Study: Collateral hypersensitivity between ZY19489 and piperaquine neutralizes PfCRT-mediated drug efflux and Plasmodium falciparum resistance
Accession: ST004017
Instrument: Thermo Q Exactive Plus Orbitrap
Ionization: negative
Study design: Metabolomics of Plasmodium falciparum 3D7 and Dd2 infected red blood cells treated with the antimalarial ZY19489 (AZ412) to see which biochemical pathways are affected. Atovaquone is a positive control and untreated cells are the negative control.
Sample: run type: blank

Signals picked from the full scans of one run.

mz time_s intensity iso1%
494.314 1134 1.1e5 -
360.202 1134 9.2e4 -
341.987 1134 7.8e4 -
538.388 1134 7.3e4 -
254.213 1134 7.1e4 -
276.138 1134 6.6e4 -
493.367 1134 5.5e4 -
417.189 1134 5.4e4 -
580.472 1135 4.5e5 34
341.210 1135 2.7e5 18
350.235 1135 2.4e5 19
377.277 1135 1.6e5 24
519.346 1135 1.5e5 29
359.171 1135 1.4e5 -
277.193 1135 1.1e5 -
430.205 1135 1.0e5 -
429.209 1135 8.6e4 -
416.229 1135 8.2e4 -
358.174 1135 7.3e4 -
498.357 1135 7.2e4 -
593.383 1135 7.0e4 -
557.383 1135 6.0e4 -
392.210 1135 5.6e4 -
404.301 1135 5.6e4 -
579.404 1135 5.4e4 -
312.230 1135 5.2e4 -
385.309 1135 4.3e5 21
401.216 1135 4.1e5 13
566.456 1135 1.5e5 44
311.207 1135 1.2e5 -
314.154 1135 9.0e4 -
551.372 1135 7.4e4 -
451.320 1135 6.7e4 -
328.251 1135 6.6e4 -
636.498 1135 6.3e4 -
400.220 1135 5.2e4 -
388.272 1136 2.2e5 24
411.324 1136 7.3e4 -
346.242 1136 7.2e4 -
505.330 1136 5.5e4 -
295.162 1136 5.2e4 -
554.382 1136 4.9e4 -
293.165 1137 1.6e5 -
420.277 1137 1.6e5 -
540.404 1137 8.2e4 -
354.266 1137 7.5e4 -
305.174 1137 6.6e4 -
382.261 1137 5.5e4 -
257.188 1137 3.8e5 15
318.906 1137 3.2e5 -
316.909 1137 2.3e5 -
320.903 1137 1.4e5 -
289.167 1137 1.4e5 -
390.249 1137 1.4e5 -
383.293 1137 1.3e5 26
344.209 1137 1.0e5 -
280.157 1137 1.0e5 -
452.304 1137 9.7e4 -
318.230 1137 8.7e4 -
409.225 1137 8.2e4 -
346.181 1137 7.6e4 -
427.356 1137 7.3e4 -
426.324 1137 6.9e4 -
422.293 1137 6.5e4 -
389.253 1137 5.7e4 -
384.314 1137 5.6e4 -
423.288 1137 5.4e4 -
410.293 1137 5.2e4 -
477.371 1137 4.9e4 -
400.309 1137 4.8e4 -
301.214 1138 4.8e5 16
370.225 1138 4.3e5 22
370.261 1138 3.3e5 20
395.293 1138 2.6e5 23
441.335 1138 1.3e5 -
372.277 1138 8.2e4 -
307.181 1138 5.3e4 -
483.382 1138 4.8e4 -
429.299 1138 1.8e5 23
277.170 1138 8.2e4 -
533.434 1138 7.9e4 -
358.144 1138 6.0e4 -
535.450 1138 5.9e4 -
453.335 1139 5.1e4 -
336.215 1139 4.8e4 -
453.372 1140 3.9e5 27
393.350 1140 2.0e5 24
424.309 1140 1.4e5 28
382.309 1140 5.4e4 -
483.418 1140 4.9e4 -
461.184 1140 3.2e5 25
303.194 1140 1.3e5 -
299.151 1140 6.2e4 -
426.344 1140 5.4e4 -
255.172 1141 1.4e5 -
387.324 1141 1.2e5 -
411.241 1141 6.8e4 -
292.204 1141 4.9e4 -
360.294 1141 1.6e5 -
269.140 1141 8.0e4 -
510.365 1141 5.4e4 -
318.185 1142 4.1e5 17
484.377 1142 9.7e4 30
565.424 1142 7.5e4 -
307.043 1142 7.0e4 -
377.295 1142 6.0e4 -
363.207 1142 5.2e4 -
388.234 1142 4.0e5 15
293.188 1142 2.3e5 17
319.217 1142 2.1e5 18
387.237 1142 2.0e5 15
281.188 1142 1.5e5 -
353.319 1142 1.2e5 26
305.050 1142 8.9e4 -
315.183 1142 8.0e4 -
388.247 1142 7.5e4 -
254.213 1142 6.6e4 -
310.276 1142 6.4e4 -
384.196 1142 5.7e4 -
347.212 1143 1.0e5 -
386.329 1143 1.0e5 -
340.287 1143 8.7e4 -
414.299 1143 6.6e4 -
283.156 1143 5.8e4 -
388.197 1143 5.6e4 -
443.387 1143 5.5e4 -
262.146 1144 9.9e4 -
327.230 1144 3.5e5 17
309.183 1144 8.0e4 -
352.191 1144 7.0e4 -
251.214 1145 2.6e5 15
376.235 1145 1.2e5 -
335.171 1145 6.9e4 -
366.303 1145 4.0e5 21
291.186 1145 2.1e5 16
304.214 1145 9.2e4 -
329.210 1145 8.8e4 -
267.209 1145 8.3e4 -
361.228 1145 7.4e4 -
297.148 1145 7.1e4 -
526.424 1145 5.9e4 -
422.366 1145 4.8e4 -
308.261 1146 2.0e5 18
304.170 1146 1.6e5 -
487.257 1146 1.3e5 26
525.393 1146 1.2e5 -
483.346 1146 8.1e4 -
437.340 1146 6.1e4 -
495.382 1146 6.1e4 -
306.167 1146 5.5e4 -
322.276 1146 4.8e4 -
469.330 1147 2.7e5 25
255.209 1147 2.5e5 15
324.181 1147 2.2e5 -
278.154 1147 1.9e5 -
308.188 1147 1.8e5 -
338.166 1147 1.4e5 -
511.377 1147 1.2e5 32
345.277 1147 7.3e4 -
440.124 1147 7.1e4 -
280.151 1147 6.7e4 -
362.231 1147 6.2e4 -
366.194 1147 5.6e4 -
376.194 1147 5.2e4 -
346.209 1147 5.2e4 -
347.206 1147 4.5e5 11
338.272 1147 4.2e5 20
467.162 1147 1.5e5 -
654.425 1147 1.2e5 35
267.172 1147 1.1e5 -
542.419 1147 9.9e4 -
457.246 1147 7.5e4 -
541.388 1147 7.3e4 -
498.393 1147 7.0e4 -
369.249 1147 6.4e4 -
527.408 1147 4.8e4 -
250.218 1148 1.5e5 -
271.204 1148 1.1e5 -
524.409 1148 7.5e4 -
490.265 1148 7.2e4 -
447.217 1148 6.9e4 -
400.235 1148 6.5e4 -
587.205 1148 5.5e4 -
553.388 1148 3.8e5 36
539.372 1148 8.3e4 -
297.172 1148 6.1e4 -
372.221 1149 4.8e5 16
397.309 1149 2.6e5 24
346.180 1149 2.0e5 -
415.356 1149 1.5e5 27
537.356 1149 1.2e5 35
371.225 1149 9.8e4 -
348.178 1149 6.9e4 -
367.225 1149 6.9e4 -
722.452 1149 6.1e4 -
420.223 1149 5.8e4 -
415.232 1150 2.7e5 14
406.192 1150 1.8e5 -
392.207 1150 1.6e5 -
621.415 1150 1.4e5 47
357.314 1150 7.1e4 -
290.154 1150 6.9e4 -
610.446 1150 6.6e4 -
318.193 1150 5.4e4 -
319.198 1150 4.9e4 -
400.291 1150 4.8e4 -
434.312 1150 1.5e5 -
317.201 1150 1.3e5 -
461.184 1150 1.0e5 -
389.246 1150 1.0e5 -
305.202 1150 9.0e4 -
295.175 1150 8.2e4 -
433.315 1150 6.5e4 -
566.419 1150 6.3e4 -
397.236 1150 5.7e4 -
381.314 1150 5.4e4 -
343.214 1150 5.0e4 -
327.266 1150 5.0e4 -
479.387 1151 7.8e4 -
294.172 1152 4.7e5 -
319.217 1152 4.6e5 17
411.240 1152 4.1e5 25
365.246 1152 2.8e5 23
313.167 1152 1.0e5 -
352.178 1152 4.8e4 -
357.233 1152 4.8e4 -
346.261 1152 3.0e5 18
373.313 1152 2.3e5 20
418.317 1152 1.8e5 -
408.280 1152 1.5e5 -
394.295 1152 1.2e5 -
362.256 1152 1.1e5 -
356.282 1152 8.7e4 -
417.320 1152 8.5e4 -
295.156 1152 6.4e4 -
325.203 1152 5.0e4 -
292.157 1152 5.0e4 -
281.177 1153 2.4e5 16
395.329 1153 2.2e5 21
332.245 1154 3.2e5 17
309.256 1154 2.1e5 -
526.461 1154 1.2e5 32
341.198 1154 1.2e5 -
541.460 1154 9.9e4 -
350.175 1154 7.4e4 -
353.210 1154 5.7e4 -
273.172 1154 5.3e4 -
452.359 1154 4.9e4 -
264.138 1154 2.6e5 -
391.275 1154 9.9e4 -
266.135 1154 9.5e4 -
323.199 1154 6.2e4 -
593.492 1154 5.4e4 -
380.209 1155 1.4e5 -
579.513 1155 1.2e5 39
359.206 1155 8.2e4 -
416.323 1155 6.2e4 -
279.172 1155 5.7e4 -
481.330 1155 4.9e4 -
330.185 1155 2.5e5 20
360.202 1155 1.9e5 28
521.398 1155 1.2e5 -
394.225 1155 1.1e5 -
385.236 1155 1.1e5 -
260.143 1155 5.5e4 -
577.424 1155 5.4e4 -
473.241 1155 5.4e4 -
535.377 1155 4.9e4 -
493.366 1156 1.8e5 29
408.313 1156 9.8e4 -
283.204 1156 9.7e4 -
384.313 1156 8.1e4 -
550.388 1156 5.7e4 -
336.303 1156 5.6e4 -
453.335 1156 5.1e4 -
382.309 1156 5.0e4 -
549.393 1156 5.0e4 -
293.165 1156 4.9e4 -
578.419 1156 4.8e4 -
377.204 1156 4.8e4 -
353.282 1156 4.0e5 23
399.252 1156 3.4e5 21
509.397 1156 2.0e5 34
359.212 1156 1.7e5 -
275.187 1156 1.1e5 -
537.393 1156 9.8e4 -
406.244 1156 8.8e4 -
471.346 1156 8.1e4 -
304.157 1156 7.8e4 -
521.361 1156 7.8e4 -
381.314 1156 6.7e4 -
402.251 1156 5.1e4 -
314.235 1157 3.1e5 19
375.207 1157 1.3e5 -
388.227 1157 9.5e4 -
355.253 1157 6.5e4 -
269.140 1157 6.4e4 -
446.015 1157 6.3e4 -
460.274 1157 5.2e4 -
566.419 1157 4.9e4 -
402.008 1158 4.8e5 -
285.219 1158 1.8e5 -
320.201 1158 1.6e5 -
351.230 1158 1.0e5 -
253.145 1158 6.4e4 -
324.239 1158 6.2e4 -
354.188 1158 5.8e4 -
551.408 1158 5.4e4 -
265.145 1158 5.2e4 -
798.726 1158 4.8e4 -
316.250 1158 3.3e5 17
345.241 1158 3.2e5 14
339.303 1158 2.9e5 21
279.209 1158 2.9e5 20
376.235 1158 2.6e5 23
316.170 1158 2.5e5 17
317.217 1158 2.4e5 -
288.219 1158 2.1e5 -
334.180 1158 1.9e5 -
460.031 1158 1.8e5 -
333.178 1158 1.7e5 -
391.979 1158 1.5e5 -
375.251 1158 1.3e5 -
343.225 1158 1.2e5 -
526.388 1158 1.0e5 -
390.213 1158 1.0e5 -
579.404 1158 8.4e4 -
303.230 1158 7.4e4 -
563.409 1158 7.2e4 -
368.209 1158 6.8e4 -
497.398 1158 6.6e4 -
296.224 1158 6.2e4 -
393.976 1158 5.9e4 -
320.188 1158 5.5e4 -
322.198 1158 5.5e4 -
306.172 1158 5.2e4 -
407.257 1159 2.6e5 26
352.191 1159 2.0e5 -
333.196 1159 1.1e5 -
329.154 1159 6.5e4 -
392.207 1159 5.8e4 -
316.177 1159 5.4e4 -
593.419 1159 5.1e4 -
385.309 1159 3.1e5 27
381.241 1159 1.2e5 -
596.430 1159 1.1e5 -
566.456 1159 5.9e4 -
280.229 1159 5.7e4 -
581.419 1159 5.4e4 -
577.388 1159 5.2e4 -
370.188 1159 5.1e4 -
366.230 1160 3.0e5 22
401.216 1160 3.0e5 -
352.251 1160 2.5e5 -
318.230 1160 2.4e5 20
362.218 1160 2.3e5 -
372.221 1160 1.9e5 -
341.210 1160 1.7e5 -
251.177 1160 1.4e5 -
311.976 1160 1.3e5 -
358.205 1160 1.0e5 -
361.221 1160 9.4e4 -
592.398 1160 9.2e4 -
323.272 1160 7.9e4 -
378.191 1160 7.3e4 -
522.356 1160 6.5e4 -
593.383 1160 6.1e4 -
607.398 1160 6.1e4 -
595.399 1160 6.0e4 -
430.205 1160 5.8e4 -
552.403 1160 5.3e4 -
276.055 1160 5.3e4 -
264.035 1160 4.9e4 -
389.241 1160 4.9e4 -
481.403 1160 4.8e4 -
372.240 1161 1.8e5 -
315.194 1161 1.4e5 -
309.172 1161 1.3e5 -
406.192 1161 7.3e4 -
346.204 1161 6.9e4 -
333.256 1161 6.7e4 -
387.251 1161 6.1e4 -
606.414 1161 6.1e4 -
267.161 1161 6.5e4 -
306.186 1161 6.2e4 -
610.446 1161 4.9e4 -
346.225 1162 1.7e5 -
427.355 1162 8.7e4 -
258.208 1162 7.9e4 -
629.171 1162 5.9e4 -
484.377 1162 5.5e4 -
652.602 1162 5.3e4 -
285.172 1162 5.2e4 -
466.330 1162 5.2e4 -
314.218 1162 5.1e4 -
423.324 1162 2.9e5 26
373.313 1162 2.7e5 18
313.251 1162 2.6e5 20
341.319 1162 2.2e5 24
345.196 1162 1.7e5 -
